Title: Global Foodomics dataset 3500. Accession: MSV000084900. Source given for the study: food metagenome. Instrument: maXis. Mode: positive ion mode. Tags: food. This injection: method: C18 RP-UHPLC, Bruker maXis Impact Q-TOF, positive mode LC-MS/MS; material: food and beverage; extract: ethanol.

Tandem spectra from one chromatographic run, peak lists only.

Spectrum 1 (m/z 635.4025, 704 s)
80.948   292, 82.945   107, 321.204   49, 439.376   88
440.384   42, 577.442   999, 578.446   427, 579.455   56
633.458   41

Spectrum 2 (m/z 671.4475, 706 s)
293.205   43, 299.224   58, 321.202   45, 437.368   66
465.395   59, 488.376   38, 603.458   999, 604.462   297
605.467   51, 667.783   58, 669.446   45

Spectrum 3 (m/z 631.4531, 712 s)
80.949   36, 90.977   70, 158.964   60, 519.446   43
541.427   36, 563.466   999, 563.534   36, 564.468   352
565.477   123, 629.477   522

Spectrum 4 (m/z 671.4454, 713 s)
293.207   53, 299.221   63, 321.200   70, 493.428   78
603.456   999, 604.464   506, 605.473   112, 615.583   67

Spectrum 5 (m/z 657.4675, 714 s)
226.953   29, 589.482   999, 590.485   318, 591.487   114
655.474   61

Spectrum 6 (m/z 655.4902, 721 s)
355.290   99, 377.266   63, 405.308   50, 545.458   106
589.484   541, 590.480   133, 591.459   246, 655.493   999

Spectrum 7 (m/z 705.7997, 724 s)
158.962   74, 226.949   94, 321.235   64, 641.513   103
649.511   56, 690.128   91, 690.460   106, 690.805   73
702.538   74, 703.554   313, 705.796   999

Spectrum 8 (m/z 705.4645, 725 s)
158.964   88, 293.206   69, 321.240   93, 577.478   98
578.485   58, 641.506   73, 649.501   59, 690.126   55
690.463   113, 703.550   378, 705.465   999

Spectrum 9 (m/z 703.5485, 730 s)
158.964   72, 226.950   106, 321.238   139, 383.318   51
447.303   62, 587.457   67, 615.500   62, 616.491   51
701.499   44, 701.540   70, 703.549   999

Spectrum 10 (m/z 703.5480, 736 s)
109.103   22, 158.963   46, 226.951   95, 293.208   22
321.239   160, 323.253   43, 383.319   52, 447.311   53
449.319   47, 615.494   59, 616.504   35, 617.496   26
690.471   24, 703.549   999

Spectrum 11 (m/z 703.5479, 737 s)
158.964   29, 216.923   33, 226.949   99, 293.213   41
321.239   180, 323.257   34, 383.313   34, 411.347   79
447.309   77, 449.321   40, 615.494   105, 616.496   36
703.549   999

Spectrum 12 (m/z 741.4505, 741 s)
327.252   58, 349.233   41, 377.271   32, 439.376   35
605.476   999, 606.478   375, 607.481   104, 670.514   32

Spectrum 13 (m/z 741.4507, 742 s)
158.965   64, 327.253   106, 355.296   42, 377.264   46
467.413   56, 605.476   999, 606.481   406, 607.486   71

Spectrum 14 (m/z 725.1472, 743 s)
481.307   66, 605.472   84, 657.501   84, 709.814   55
710.137   58, 725.145   999

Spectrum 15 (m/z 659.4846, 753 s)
90.978   58, 353.270   38, 355.285   58, 377.263   47
407.318   38, 409.333   34, 547.475   51, 548.475   35
569.458   49, 591.495   999, 592.500   347, 593.502   103
594.507   23, 657.507   643

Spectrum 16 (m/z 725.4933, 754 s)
377.268   68, 407.319   35, 569.452   65, 591.496   637
592.501   171, 657.507   999, 658.510   416, 659.519   90
685.437   36

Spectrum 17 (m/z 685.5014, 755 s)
90.978   54, 617.510   999, 618.517   396, 619.515   115
683.523   145

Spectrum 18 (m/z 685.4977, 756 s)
90.978   76, 301.207   17, 383.307   23, 384.313   16
617.511   999, 618.515   441, 619.510   99, 620.517   18
683.522   213

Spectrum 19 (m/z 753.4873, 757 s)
90.977   44, 158.963   89, 617.511   999, 618.516   498
619.509   140, 683.524   348, 684.523   142, 685.527   75

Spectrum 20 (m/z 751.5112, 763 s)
90.978   56, 301.213   64, 383.319   66, 405.299   59
617.508   173, 619.496   212, 620.495   55, 683.524   999
684.526   566, 685.525   90

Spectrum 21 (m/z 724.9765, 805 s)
266.906   20, 282.887   20, 492.741   21, 582.020   53
602.020   61, 622.032   31, 637.939   33, 681.961   94
682.948   26, 683.953   24, 701.960   999, 702.963   151
703.958   451, 704.965   24, 711.954   66, 713.949   39
724.978   60

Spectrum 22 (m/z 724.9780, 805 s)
582.009   53, 583.023   33, 602.025   71, 622.032   35
637.951   25, 639.943   20, 661.943   18, 681.951   96
683.955   47, 701.962   999, 702.963   126, 703.959   337
704.957   43, 705.967   22, 711.955   110, 712.959   23
713.952   34, 724.977   41

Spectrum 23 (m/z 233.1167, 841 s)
113.963   156, 125.986   88, 128.950   147, 131.974   128
132.004   86, 141.958   742, 143.996   128, 146.960   81
148.976   65, 149.940   71, 150.014   213, 158.002   74
158.961   153, 159.969   999, 160.970   66, 162.007   69
163.941   95, 176.971   99, 177.980   111, 181.951   141
182.984   106, 186.956   205, 195.088   77, 197.127   56
204.966   127, 211.144   56, 231.100   85, 233.117   161
